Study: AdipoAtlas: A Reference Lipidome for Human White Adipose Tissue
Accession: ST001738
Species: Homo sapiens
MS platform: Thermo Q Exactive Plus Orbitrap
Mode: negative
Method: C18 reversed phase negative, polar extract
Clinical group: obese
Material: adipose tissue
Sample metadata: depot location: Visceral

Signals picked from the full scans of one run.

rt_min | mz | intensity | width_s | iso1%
27.57 | 175.031 | 4.6e4 | 15 | -
27.57 | 324.882 | 4.0e4 | 7 | -
27.57 | 746.762 | 3.8e4 | 6 | -
27.58 | 100.905 | 1.3e6 | 22 | -
27.58 | 100.904 | 9.3e5 | 22 | -
27.58 | 632.817 | 8.6e5 | 7 | 13
27.58 | 240.795 | 5.2e5 | 15 | -
27.58 | 189.008 | 4.4e5 | 10 | 6
27.58 | 418.894 | 3.6e5 | 7 | -
27.58 | 308.907 | 3.3e5 | 9 | -
27.58 | 762.775 | 2.9e5 | 7 | 17
27.58 | 202.799 | 2.5e5 | 11 | -
27.58 | 296.701 | 2.4e5 | 24 | -
27.58 | 638.774 | 2.3e5 | 8 | 11
27.58 | 298.699 | 2.3e5 | 14 | -
27.58 | 144.895 | 2.0e5 | 54 | -
27.58 | 176.952 | 1.9e5 | 12 | -
27.58 | 144.894 | 1.5e5 | 51 | -
27.58 | 373.905 | 1.4e5 | 7 | -
27.58 | 548.852 | 1.3e5 | 7 | -
27.58 | 506.852 | 1.2e5 | 7 | -
27.58 | 187.839 | 1.1e5 | 15 | -
27.58 | 322.887 | 1.0e5 | 10 | -
27.58 | 548.816 | 1.0e5 | 12 | -
27.58 | 518.833 | 9.3e4 | 7 | -
27.58 | 678.774 | 9.3e4 | 9 | -
27.58 | 565.833 | 7.9e4 | 7 | -
27.58 | 296.882 | 7.6e4 | 7 | -
27.58 | 904.706 | 7.1e4 | 6 | -
27.58 | 182.946 | 6.7e4 | 9 | -
27.58 | 701.808 | 6.7e4 | 7 | -
27.58 | 574.840 | 6.4e4 | 6 | -
27.58 | 636.810 | 6.4e4 | 7 | -
27.58 | 550.814 | 5.9e4 | 9 | -
27.58 | 384.814 | 5.7e4 | 12 | -
27.58 | 420.892 | 5.5e4 | 7 | -
27.58 | 492.838 | 5.5e4 | 5 | -
27.58 | 644.730 | 5.5e4 | 8 | -
27.58 | 594.813 | 5.0e4 | 10 | -
27.58 | 808.732 | 4.9e4 | 7 | -
27.58 | 1028.708 | 4.5e4 | 4 | -
27.58 | 302.694 | 4.2e4 | 10 | -
27.58 | 635.796 | 3.8e4 | 6 | -
27.59 | 242.793 | 5.4e5 | 15 | -
27.59 | 142.897 | 4.6e5 | 58 | -
27.59 | 310.870 | 4.3e5 | 12 | -
27.59 | 244.790 | 2.9e5 | 12 | -
27.59 | 342.689 | 2.1e5 | 12 | -
27.59 | 155.877 | 2.0e5 | 12 | -
27.59 | 340.691 | 2.0e5 | 23 | -
27.59 | 438.865 | 1.5e5 | 8 | -
27.59 | 321.904 | 1.5e5 | 9 | -
27.59 | 338.693 | 1.3e5 | 14 | -
27.59 | 130.966 | 1.3e5 | 11 | -
27.59 | 210.884 | 9.1e4 | 62 | -
27.59 | 960.720 | 8.1e4 | 7 | -
27.59 | 898.689 | 7.2e4 | 9 | -
27.59 | 598.824 | 6.2e4 | 4 | -
27.59 | 204.796 | 5.6e4 | 11 | -
27.59 | 588.797 | 5.5e4 | 8 | -
27.59 | 436.868 | 5.1e4 | 8 | -
27.59 | 241.858 | 5.0e4 | 9 | -
27.59 | 278.880 | 4.2e4 | 42 | -
27.59 | 398.862 | 4.2e4 | 5 | -
27.59 | 346.684 | 4.0e4 | 11 | -
27.59 | 576.743 | 3.9e4 | 7 | -
27.60 | 294.704 | 1.4e5 | 19 | -
27.60 | 768.732 | 1.3e5 | 8 | -
27.60 | 697.796 | 7.8e4 | 3 | -
27.60 | 323.885 | 6.2e4 | 10 | -
27.60 | 520.832 | 5.2e4 | 7 | -
27.60 | 314.900 | 4.9e4 | 12 | -
27.60 | 243.856 | 4.1e4 | 15 | -
27.60 | 731.790 | 3.9e4 | 5 | -
27.61 | 172.873 | 9.5e5 | 4 | -
27.61 | 178.949 | 6.2e5 | 8 | 4
27.61 | 480.829 | 1.9e5 | 12 | -
27.61 | 344.687 | 1.1e5 | 16 | -
27.61 | 312.903 | 7.8e4 | 13 | -
27.61 | 424.843 | 4.6e4 | 8 | -
27.61 | 150.954 | 4.4e4 | 15 | -
27.61 | 320.849 | 4.2e4 | 8 | -
27.61 | 1028.647 | 3.9e4 | 7 | -
27.61 | 564.830 | 7.5e5 | 8 | -
27.61 | 440.828 | 2.8e5 | 9 | -
27.61 | 694.788 | 2.1e5 | 7 | 15
27.61 | 435.875 | 2.0e5 | 8 | -
27.61 | 892.733 | 1.3e5 | 7 | 28
27.61 | 824.746 | 1.1e5 | 7 | 21
27.61 | 966.677 | 7.7e4 | 8 | -
27.61 | 802.715 | 6.5e4 | 6 | -
27.61 | 663.803 | 6.2e4 | 4 | -
27.61 | 368.851 | 5.8e4 | 9 | -
27.61 | 616.743 | 5.5e4 | 8 | -
27.61 | 870.702 | 4.4e4 | 8 | -
27.61 | 954.703 | 4.0e4 | 5 | -
27.62 | 175.959 | 8.7e5 | 12 | -
27.62 | 610.787 | 2.5e5 | 9 | 11
27.62 | 570.786 | 2.1e5 | 8 | -
27.62 | 174.952 | 1.9e5 | 8 | -
27.62 | 740.745 | 1.1e5 | 7 | -
27.62 | 1022.690 | 4.9e4 | 7 | -
27.62 | 1096.635 | 4.7e4 | 8 | -
27.62 | 370.850 | 4.2e4 | 9 | -
27.62 | 413.845 | 4.0e4 | 8 | -
27.63 | 176.960 | 3.2e5 | 12 | -
27.63 | 168.838 | 1.8e5 | 17 | -
27.63 | 300.697 | 1.1e5 | 24 | -
27.63 | 700.744 | 9.3e4 | 7 | -
27.63 | 526.826 | 8.9e4 | 9 | -
27.63 | 482.827 | 8.2e4 | 9 | -
27.63 | 674.755 | 6.9e4 | 7 | -
27.63 | 568.823 | 6.2e4 | 8 | -
27.63 | 766.768 | 3.9e4 | 6 | -
27.63 | 348.940 | 3.7e4 | 8 | -
27.64 | 206.834 | 1.2e6 | 8 | -
27.64 | 128.883 | 1.2e6 | 5 | -
27.64 | 226.918 | 2.7e5 | 31 | -
27.64 | 153.878 | 2.5e5 | 15 | -
27.64 | 174.953 | 1.9e5 | 9 | -
27.64 | 672.757 | 1.4e5 | 7 | -
27.64 | 199.866 | 1.3e5 | 15 | -
27.64 | 189.838 | 9.1e4 | 11 | -
27.64 | 418.798 | 7.7e4 | 15 | -
27.64 | 118.966 | 7.6e4 | 16 | -
27.64 | 528.822 | 6.0e4 | 9 | -
27.64 | 157.875 | 5.8e4 | 12 | -
27.64 | 123.902 | 5.5e4 | 19 | -
27.64 | 742.743 | 5.4e4 | 8 | -
27.64 | 830.702 | 4.8e4 | 6 | -
27.64 | 530.822 | 3.8e4 | 9 | -
27.65 | 174.871 | 1.2e6 | 5 | -
27.65 | 412.841 | 5.7e5 | 10 | -
27.65 | 252.822 | 3.2e5 | 18 | -
27.65 | 542.799 | 3.2e5 | 9 | 11
27.65 | 176.869 | 2.7e5 | 5 | -
27.65 | 414.839 | 2.4e5 | 11 | -
27.65 | 180.912 | 2.0e5 | 29 | -
27.65 | 458.838 | 1.7e5 | 9 | -
27.65 | 612.785 | 1.1e5 | 10 | -
27.65 | 656.784 | 6.9e4 | 8 | -
27.65 | 177.952 | 4.9e4 | 15 | -
27.65 | 658.780 | 4.8e4 | 7 | -
27.65 | 318.852 | 4.3e4 | 15 | -
27.65 | 201.865 | 3.9e4 | 11 | -
27.66 | 587.797 | 1.1e5 | 9 | -
27.66 | 420.796 | 5.1e4 | 11 | -
27.66 | 568.763 | 4.0e4 | 9 | -
27.66 | 416.834 | 3.7e4 | 8 | -
27.67 | 332.876 | 2.1e5 | 11 | -
27.67 | 240.892 | 1.3e5 | 19 | -
27.67 | 460.835 | 1.0e5 | 9 | -
27.67 | 396.868 | 9.5e4 | 8 | -
27.67 | 548.756 | 6.1e4 | 8 | -
27.67 | 486.785 | 5.1e4 | 21 | -
27.68 | 178.978 | 9.2e5 | 7 | -
27.68 | 166.839 | 5.2e5 | 19 | -
27.68 | 110.943 | 3.3e5 | 5 | -
27.68 | 250.824 | 3.2e5 | 20 | -
27.68 | 112.940 | 2.3e5 | 5 | -
27.68 | 114.939 | 1.5e5 | 12 | -
27.68 | 197.868 | 1.4e5 | 15 | -
27.68 | 212.827 | 9.8e4 | 16 | -
27.68 | 462.834 | 7.0e4 | 7 | -
27.68 | 450.844 | 5.8e4 | 8 | -
27.68 | 717.755 | 5.1e4 | 8 | -
27.68 | 785.742 | 4.8e4 | 8 | -
27.68 | 132.966 | 4.2e4 | 34 | -
27.68 | 697.722 | 4.2e4 | 7 | -
27.68 | 208.832 | 1.1e6 | 21 | -
27.68 | 328.881 | 5.5e5 | 10 | 6
27.68 | 210.830 | 3.4e5 | 18 | -
27.68 | 238.894 | 3.1e5 | 18 | -
27.68 | 436.808 | 1.2e5 | 8 | -
27.68 | 438.805 | 1.0e5 | 8 | -
27.68 | 657.782 | 7.0e4 | 7 | -
27.68 | 354.844 | 5.3e4 | 8 | -
27.68 | 589.795 | 5.0e4 | 8 | -
27.68 | 266.910 | 4.1e4 | 16 | -
27.68 | 593.753 | 4.0e4 | 7 | -
27.68 | 695.724 | 4.0e4 | 12 | -
27.69 | 132.879 | 3.3e5 | 13 | -
27.69 | 166.841 | 2.6e5 | 21 | -
27.69 | 220.859 | 2.2e5 | 15 | -
27.69 | 350.871 | 1.6e5 | 34 | -
27.69 | 249.978 | 1.6e5 | 9 | -
27.69 | 254.819 | 1.3e5 | 17 | -
27.69 | 320.886 | 1.3e5 | 8 | -
27.69 | 202.918 | 1.2e5 | 12 | -
27.69 | 221.025 | 8.0e4 | 18 | -
27.69 | 440.803 | 6.4e4 | 10 | -
27.69 | 459.837 | 5.7e4 | 9 | -
27.69 | 566.766 | 4.4e4 | 8 | -
27.70 | 176.869 | 3.8e5 | 11 | -
27.70 | 284.882 | 2.2e5 | 17 | -
27.70 | 655.784 | 1.1e5 | 10 | -
27.70 | 551.790 | 8.2e4 | 8 | -
27.70 | 222.899 | 6.6e4 | 11 | -
27.70 | 565.766 | 6.6e4 | 11 | -
27.70 | 398.865 | 6.1e4 | 9 | -
27.70 | 400.864 | 5.2e4 | 8 | -
27.70 | 331.879 | 4.9e4 | 11 | -
27.70 | 356.843 | 4.9e4 | 6 | -
27.70 | 376.835 | 4.8e4 | 12 | -
27.71 | 218.861 | 9.0e5 | 16 | -
27.71 | 198.923 | 3.1e5 | 12 | -
27.71 | 156.930 | 2.7e5 | 10 | 17
27.71 | 525.826 | 1.9e5 | 17 | -
27.71 | 457.839 | 1.4e5 | 12 | -
27.71 | 549.793 | 7.8e4 | 10 | -
27.71 | 352.847 | 6.2e4 | 7 | -
27.71 | 374.837 | 5.4e4 | 9 | -
27.71 | 264.849 | 4.9e4 | 16 | -
27.71 | 723.771 | 3.9e4 | 15 | -
27.72 | 216.863 | 1.0e6 | 16 | -
27.72 | 154.933 | 4.3e5 | 13 | -
27.72 | 200.919 | 2.1e5 | 11 | -
27.72 | 112.940 | 1.9e5 | 8 | -
27.72 | 329.879 | 1.8e5 | 17 | -
27.72 | 352.869 | 6.9e4 | 26 | -
27.72 | 326.849 | 4.1e4 | 8 | -
27.73 | 327.881 | 4.5e5 | 17 | -
27.73 | 282.883 | 4.0e5 | 18 | 5
27.73 | 260.853 | 2.1e5 | 15 | -
27.73 | 262.851 | 2.1e5 | 13 | -
27.73 | 437.806 | 9.7e4 | 13 | -
27.73 | 191.861 | 7.0e4 | 16 | -
27.73 | 567.764 | 5.5e4 | 8 | -
27.73 | 463.795 | 5.3e4 | 14 | -
27.73 | 324.852 | 4.1e4 | 10 | -
27.73 | 119.951 | 3.7e4 | 17 | -
27.74 | 197.923 | 1.9e5 | 31 | -
27.74 | 202.799 | 1.5e5 | 27 | -
27.74 | 593.814 | 1.2e5 | 18 | -
27.74 | 356.827 | 6.1e4 | 33 | -
27.74 | 553.788 | 5.6e4 | 9 | -
27.74 | 595.812 | 4.7e4 | 23 | -
27.74 | 323.853 | 4.5e4 | 9 | -
27.74 | 113.941 | 3.9e4 | 12 | -
27.74 | 178.978 | 1.1e6 | 5 | -
27.74 | 154.924 | 5.8e5 | 27 | -
27.74 | 397.867 | 1.3e5 | 21 | -
27.74 | 288.840 | 1.1e5 | 22 | -
27.74 | 435.808 | 1.0e5 | 12 | -
27.74 | 527.824 | 8.5e4 | 18 | -
27.74 | 126.867 | 7.8e4 | 13 | -
27.74 | 635.752 | 7.2e4 | 12 | -
27.74 | 633.754 | 6.7e4 | 15 | -
27.74 | 128.866 | 6.6e4 | 14 | -
27.74 | 188.868 | 5.5e4 | 16 | -
27.75 | 152.925 | 1.2e6 | 24 | -
27.75 | 395.868 | 2.9e5 | 24 | -
27.75 | 125.926 | 2.6e5 | 32 | -
27.75 | 176.923 | 2.0e5 | 41 | -
27.75 | 503.796 | 1.4e5 | 17 | -
27.75 | 505.794 | 1.3e5 | 16 | -
27.75 | 225.823 | 1.1e5 | 25 | -
27.75 | 548.794 | 9.6e4 | 12 | -
27.75 | 189.863 | 8.7e4 | 15 | -
27.75 | 454.809 | 7.8e4 | 14 | -
27.75 | 105.936 | 5.8e4 | 25 | -
27.75 | 373.838 | 5.7e4 | 22 | -
27.75 | 325.850 | 4.0e4 | 8 | -
27.75 | 232.858 | 4.0e4 | 13 | -
27.75 | 227.820 | 3.7e4 | 24 | -
27.76 | 550.791 | 8.5e4 | 13 | -
27.76 | 144.878 | 4.8e4 | 12 | -
27.76 | 190.866 | 4.3e4 | 14 | -
27.77 | 153.933 | 2.2e5 | 33 | -
27.77 | 127.924 | 1.2e5 | 27 | -
27.77 | 333.838 | 1.2e5 | 23 | -
27.77 | 155.931 | 1.1e5 | 24 | -
27.77 | 199.921 | 8.5e4 | 29 | -
27.77 | 335.836 | 5.7e4 | 19 | -
27.77 | 330.838 | 5.4e4 | 25 | -
27.77 | 571.783 | 5.2e4 | 16 | -
27.78 | 452.811 | 8.7e4 | 12 | -
27.78 | 163.882 | 4.9e4 | 45 | -
27.78 | 212.882 | 4.2e4 | 40 | -
27.78 | 162.896 | 4.0e4 | 10 | -
27.78 | 268.807 | 3.8e4 | 23 | -
27.79 | 169.916 | 5.0e4 | 23 | -
27.79 | 573.781 | 4.2e4 | 23 | -
27.80 | 222.911 | 5.8e4 | 40 | -
27.80 | 375.836 | 4.1e4 | 20 | -
27.80 | 290.838 | 5.4e4 | 18 | -
27.80 | 443.763 | 4.5e4 | 14 | -
27.81 | 178.978 | 9.9e5 | 4 | -
27.82 | 257.785 | 5.5e4 | 32 | -
27.82 | 531.783 | 4.7e4 | 22 | -
27.83 | 403.823 | 3.9e4 | 25 | -
27.85 | 174.871 | 8.5e5 | 8 | -
27.85 | 223.824 | 1.4e5 | 24 | -
27.85 | 161.888 | 5.5e4 | 31 | -
27.86 | 220.913 | 1.1e5 | 46 | -
27.86 | 159.889 | 1.1e5 | 30 | -
27.86 | 146.876 | 4.3e4 | 15 | -
27.87 | 463.856 | 1.3e5 | 46 | -
27.87 | 401.825 | 7.7e4 | 27 | -
27.87 | 266.809 | 4.8e4 | 22 | -
27.87 | 159.887 | 2.7e5 | 64 | -
27.87 | 465.854 | 6.3e4 | 40 | -
27.87 | 469.812 | 4.7e4 | 37 | -
27.87 | 174.952 | 4.2e4 | 19 | -
27.88 | 205.878 | 6.3e4 | 15 | -
27.88 | 186.906 | 4.2e4 | 22 | -
27.89 | 161.884 | 6.7e4 | 48 | -
27.89 | 265.911 | 4.7e4 | 39 | -
27.90 | 100.905 | 7.6e5 | 49 | -
27.92 | 424.815 | 3.9e4 | 29 | -
27.93 | 226.869 | 6.9e4 | 46 | -
27.93 | 160.897 | 6.5e4 | 36 | -
27.93 | 443.823 | 3.7e4 | 33 | -
27.93 | 203.879 | 1.3e5 | 34 | -
27.94 | 110.934 | 1.2e6 | 3 | -
27.96 | 161.885 | 1.2e5 | 49 | -
27.96 | 205.878 | 6.7e4 | 17 | -
27.99 | 288.900 | 6.6e4 | 70 | -
27.99 | 259.783 | 5.1e4 | 40 | -
28.01 | 339.854 | 5.5e4 | 45 | -
28.03 | 132.868 | 1.3e6 | 3 | -
28.04 | 238.894 | 9.7e4 | 2 | -
28.06 | 441.825 | 4.4e4 | 29 | -
28.07 | 271.867 | 4.4e4 | 32 | -
28.10 | 238.894 | 7.5e4 | 15 | -
28.11 | 531.843 | 4.5e4 | 52 | -
28.12 | 333.898 | 1.7e5 | 69 | -
28.13 | 164.842 | 4.0e5 | 5 | -
28.13 | 294.857 | 4.4e4 | 37 | -
28.14 | 335.896 | 7.7e4 | 67 | -
28.16 | 272.899 | 5.5e4 | 59 | -
28.21 | 134.865 | 8.0e5 | 5 | -
28.25 | 112.986 | 1.0e6 | 37 | -
28.25 | 528.457 | 3.9e4 | 32 | -
28.27 | 216.909 | 9.5e4 | 64 | -
28.29 | 182.879 | 3.9e4 | 36 | -
28.30 | 112.986 | 1.1e6 | 4 | -
28.30 | 134.865 | 8.2e5 | 6 | -
28.32 | 108.936 | 1.0e6 | 4 | -
28.35 | 112.986 | 1.1e6 | 4 | -
28.36 | 401.886 | 7.8e4 | 68 | -
28.37 | 134.865 | 8.7e5 | 5 | -
28.48 | 112.986 | 1.2e6 | 7 | -
28.50 | 234.761 | 1.3e6 | 79 | -
28.53 | 202.799 | 4.3e4 | 14 | -
28.67 | 164.842 | 7.9e4 | 3 | -
28.71 | 164.842 | 6.8e4 | 2 | -
28.73 | 112.986 | 1.3e6 | 14 | -
28.75 | 164.842 | 7.2e4 | 7 | -
28.81 | 112.986 | 1.3e6 | 4 | -
28.86 | 164.842 | 5.4e4 | 3 | -
28.93 | 112.986 | 1.3e6 | 8 | -
28.98 | 164.842 | 4.8e4 | 3 | -
29.03 | 164.842 | 4.3e4 | 3 | -
29.18 | 169.833 | 8.0e4 | 155 | -
29.25 | 198.803 | 9.6e4 | 4 | -
29.34 | 198.803 | 9.1e4 | 5 | -
29.43 | 198.803 | 7.7e4 | 9 | -
29.53 | 198.803 | 7.6e4 | 5 | -
29.66 | 198.803 | 7.4e4 | 6 | -
29.73 | 198.803 | 5.6e4 | 4 | -
29.74 | 167.837 | 1.0e5 | 177 | -
29.82 | 198.803 | 5.8e4 | 10 | -
30.04 | 198.803 | 5.3e4 | 11 | -
30.09 | 198.803 | 5.0e4 | 5 | -
30.19 | 198.803 | 5.0e4 | 8 | -
30.28 | 198.803 | 4.5e4 | 8 | -
30.41 | 198.803 | 4.8e4 | 8 | -
30.48 | 132.869 | 5.1e4 | 4 | -
30.52 | 198.803 | 4.5e4 | 7 | -
30.72 | 198.803 | 4.0e4 | 3 | -
30.77 | 198.803 | 4.4e4 | 5 | -
30.83 | 198.803 | 3.8e4 | 3 | -
31.32 | 198.803 | 3.9e4 | 4 | -
31.44 | 198.803 | 3.8e4 | 2 | -
31.83 | 134.865 | 1.3e6 | 42 | -
31.88 | 206.973 | 1.3e6 | 203 | -
32.99 | 134.865 | 1.2e6 | 50 | -
33.26 | 134.865 | 1.1e6 | 14 | -
33.44 | 134.865 | 1.1e6 | 4 | -
33.46 | 112.986 | 1.3e6 | 2 | -
33.50 | 134.865 | 9.0e5 | 5 | -
33.71 | 134.865 | 1.2e6 | 11 | -
